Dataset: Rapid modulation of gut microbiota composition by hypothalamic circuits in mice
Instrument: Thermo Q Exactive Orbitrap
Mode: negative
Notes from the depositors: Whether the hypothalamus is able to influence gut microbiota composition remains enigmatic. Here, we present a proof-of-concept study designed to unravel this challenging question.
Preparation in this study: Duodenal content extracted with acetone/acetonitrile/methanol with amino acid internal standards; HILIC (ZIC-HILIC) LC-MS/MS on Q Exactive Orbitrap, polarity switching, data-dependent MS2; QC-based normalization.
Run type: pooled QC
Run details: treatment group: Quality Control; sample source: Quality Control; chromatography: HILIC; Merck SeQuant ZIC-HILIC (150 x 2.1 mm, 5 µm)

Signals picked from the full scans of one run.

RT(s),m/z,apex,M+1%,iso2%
296,359.1574,1.4e5,-,-
296,155.8753,1.3e5,-,-
296,160.8430,1.3e5,-,-
296,392.1748,1.2e5,-,-
296,153.0238,1.2e5,-,-
296,392.1387,1.2e5,-,-
296,80.9656,1.1e5,-,-
296,199.0383,1.1e5,-,-
296,185.0141,1.0e5,-,-
296,289.0150,8.7e4,-,-
296,403.1835,8.5e4,-,-
296,577.1598,8.2e4,-,-
296,196.9766,6.9e4,-,-
296,395.1343,6.9e4,-,-
296,205.0723,6.4e4,-,-
296,308.1098,6.2e4,-,-
296,212.9995,6.0e4,-,-
296,165.0427,6.0e4,-,-
296,465.2992,5.6e4,-,-
296,525.2699,5.2e4,-,-
296,303.0833,5.2e4,-,-
296,158.9920,5.1e4,-,-
296,126.9303,5.0e4,-,-
296,164.0477,4.8e4,-,-
296,187.0986,4.5e4,-,-
296,84.9436,4.4e4,-,-
296,352.1076,3.9e4,-,-
296,310.9319,3.7e4,-,-
296,165.0204,3.6e4,-,-
296,127.0049,2.9e4,-,-
300,225.0078,1.8e5,-,-
300,183.0053,1.3e5,-,-
300,297.0462,1.3e5,-,-
300,159.0310,1.1e5,-,-
300,138.0320,7.6e4,-,-
300,126.9543,6.9e4,-,-
300,305.0126,6.2e4,-,-
300,890.4240,6.0e4,-,-
300,337.1508,5.9e4,-,-
300,329.0727,4.3e4,-,-
300,168.9821,4.2e4,-,-
300,202.0729,3.5e4,-,-
300,767.5445,2.8e4,-,-
303,756.3416,4.7e5,46,-
303,535.1677,1.2e5,-,-
303,140.0365,9.2e4,-,-
303,742.3590,9.0e4,-,-
303,221.0015,4.2e4,-,-
303,122.0261,4.0e4,-,-
306,357.0553,4.4e5,-,-
306,333.0939,4.4e5,16,-
306,151.0197,2.7e5,-,-
306,371.0056,2.6e5,-,-
306,390.0976,2.5e5,43,-
306,539.1807,1.9e5,24,-
306,373.0026,1.6e5,-,-
306,200.0569,1.4e5,-,-
306,443.1310,1.0e5,-,-
306,110.0260,1.0e5,-,-
306,189.0005,9.4e4,-,-
306,362.1029,8.4e4,-,-
306,72.2684,6.5e4,-,-
306,84.2641,4.4e4,-,-
309,132.9930,8.9e5,-,-
309,257.0527,7.4e5,-,-
309,664.3029,4.0e5,33,-
309,197.0322,2.7e5,-,-
309,187.0037,2.5e5,-,-
309,265.0187,1.4e5,-,-
309,108.0215,1.3e5,-,-
309,278.9691,1.0e5,-,-
309,126.0321,8.9e4,-,-
309,714.5097,8.1e4,-,-
309,65.9980,6.3e4,-,-
309,244.0592,5.5e4,-,-
313,91.9905,1.5e5,-,-
313,158.0468,1.1e5,-,-
313,269.0662,7.0e4,-,-
313,152.9970,4.8e4,-,-
316,112.9826,5.7e4,-,-
316,452.3024,5.0e4,-,-
316,137.0251,3.5e4,-,-
319,132.9930,8.6e5,-,-
319,236.0528,1.3e5,-,-
319,204.0703,7.4e4,-,-
319,150.9926,7.1e4,-,-
319,269.0448,6.3e4,-,-
319,135.0213,4.8e4,-,-
319,391.1549,4.4e4,-,-
322,132.8691,5.9e5,-,-
322,163.0622,3.3e5,-,-
322,85.0299,1.3e5,-,-
322,239.9974,6.9e4,-,-
322,183.0566,5.6e4,-,-
322,151.9999,5.3e4,-,-
322,136.0528,4.5e4,-,-
322,91.0192,3.4e4,-,-
322,171.0787,3.2e4,-,-
322,187.0986,2.9e4,-,-
326,134.8663,3.2e5,-,-
326,111.0101,1.7e5,-,-
326,136.8643,1.6e5,-,-
326,91.0280,1.5e5,-,-
326,447.1345,8.7e4,-,-
326,182.9245,5.4e4,-,-
326,155.8754,4.2e4,-,-
329,145.0153,6.4e5,-,-
329,118.0172,6.8e4,-,-
332,182.9828,3.8e5,-,-
332,175.0142,5.9e4,-,-
332,165.0427,4.7e4,-,-
332,71.7951,3.5e4,-,-
332,137.0005,3.3e4,-,-
335,230.9980,4.1e5,9,-
335,180.0344,4.3e4,-,-
335,453.2849,2.9e4,-,-
339,514.6005,7.5e4,36,-
339,707.3161,6.5e4,-,-
342,513.9806,5.8e4,-,-
345,168.9822,2.0e5,-,-
345,408.0901,1.3e5,-,-
345,204.0340,5.8e4,-,-
348,473.1458,2.5e5,-,-
348,277.9977,4.1e4,-,-
352,514.5939,9.6e4,-,-
352,514.3691,7.1e4,-,-
355,128.5744,6.9e5,-,-
355,128.8251,1.7e5,-,-
355,515.2363,1.0e5,-,-
355,480.2759,4.4e4,-,-
358,556.3323,1.5e5,-,-
358,92.0106,4.2e4,-,-
361,286.0026,7.9e5,-,-
361,547.2940,1.0e5,-,-
361,91.0288,5.6e4,-,-
361,145.0630,4.8e4,-,-
361,452.3024,4.6e4,-,-
361,144.0676,3.7e4,-,-
365,273.0200,1.2e5,-,-
365,90.9937,8.7e4,-,-
368,244.9854,3.0e4,-,-
368,91.0224,2.3e4,-,-
371,115.0049,6.7e5,-,-
371,226.9967,6.6e5,-,-
371,68.9958,6.4e5,-,-
371,718.3607,6.3e5,-,-
371,175.0256,5.5e5,-,-
371,254.0149,3.9e5,-,-
371,528.2628,3.7e5,38,-
371,134.8663,3.5e5,-,-
371,173.0575,3.2e5,-,-
371,66.0097,2.2e5,-,-
371,136.8641,2.1e5,-,-
371,182.9979,2.0e5,-,-
371,228.9825,1.3e5,-,-
371,83.0255,9.0e4,-,-
371,169.0516,8.0e4,-,-
371,117.0570,4.9e4,-,-
371,172.0274,4.8e4,-,-
371,237.0079,4.6e4,-,-
371,165.0314,3.8e4,-,-
371,150.9925,3.7e4,-,-
371,82.9465,3.4e4,-,-
371,194.9895,2.9e4,-,-
374,247.0935,8.7e5,-,-
374,555.2738,8.4e5,-,-
374,199.0385,7.0e5,-,-
374,132.8690,6.7e5,-,-
374,706.3137,3.8e5,31,-
374,498.2893,2.8e5,-,-
374,170.9436,1.6e5,-,-
374,229.0055,1.4e5,-,-
374,337.0388,1.3e5,-,-
374,162.9835,1.0e5,-,-
374,91.0117,6.8e4,-,-
374,96.0099,6.3e4,-,-
374,91.0142,4.6e4,-,-
374,161.0465,3.2e4,-,-
374,714.5090,3.2e4,-,-
378,525.2694,6.1e4,-,-
378,690.3189,6.1e4,-,-
378,96.9610,5.5e4,-,-
378,743.5449,5.0e4,-,-
378,126.0320,4.4e4,-,-
378,183.0555,3.7e4,-,-
378,327.1118,3.5e4,-,-
381,509.2881,1.5e5,-,-
381,149.9987,4.4e4,-,-
381,365.1388,3.2e4,-,-
384,507.2730,3.0e5,27,-
384,91.0274,2.0e5,-,-
388,539.1223,3.4e5,-,-
388,774.5472,3.2e5,56,-
388,216.0993,2.1e5,-,-
388,91.9907,1.8e5,-,-
388,772.5317,1.3e5,-,-
388,514.5971,1.0e5,-,-
388,118.0523,3.0e4,-,-
391,528.2986,5.9e5,-,-
391,746.5142,4.6e5,45,-
